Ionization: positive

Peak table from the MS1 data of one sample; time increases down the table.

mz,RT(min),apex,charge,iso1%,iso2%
667.792,0.71,1.2e1,-,-,-
399.830,0.71,9.1e0,-,-,-
674.837,0.72,3.7e1,-,-,-
133.003,0.72,2.6e1,-,-,-
117.951,0.72,2.1e1,-,-,-
900.810,0.72,1.6e1,-,-,-
222.912,0.73,2.2e1,-,-,-
105.006,0.73,2.1e1,-,-,-
170.075,0.73,1.6e1,-,-,-
113.967,0.74,1.7e1,-,-,-
1094.477,0.79,3.9e1,-,-,-
1088.473,0.79,3.7e1,-,-,-
996.551,0.80,2.8e1,-,-,-
116.037,0.84,2.1e1,-,-,-
118.090,0.87,3.5e1,-,-,-
366.887,0.87,1.3e1,-,-,-
249.040,0.90,3.9e1,-,-,-
591.036,0.90,2.5e1,-,-,-
462.188,0.93,3.4e1,-,-,-
219.101,0.94,3.2e1,-,-,-
115.042,0.94,2.7e1,-,-,-
1081.292,0.94,1.5e1,-,-,-
503.225,0.95,3.7e1,-,-,-
134.048,0.95,2.9e1,-,-,-
133.065,0.95,2.7e1,-,-,-
189.043,0.96,2.3e1,-,-,-
277.978,0.98,2.0e1,-,-,-
805.179,0.98,1.9e1,-,-,-
501.028,0.98,1.0e1,-,-,-
433.036,0.99,1.9e1,-,-,-
141.963,1.00,1.5e1,-,-,-
119.088,1.01,9.6e0,-,-,-
143.040,1.03,1.2e1,-,-,-
210.945,1.04,1.6e1,-,-,-
334.969,1.04,1.3e1,-,-,-
102.057,1.04,9.1e0,-,-,-
264.028,1.07,2.0e1,-,-,-
129.018,1.08,1.3e1,-,-,-
152.060,1.08,9.1e0,-,-,-
247.043,1.09,2.8e1,-,-,-
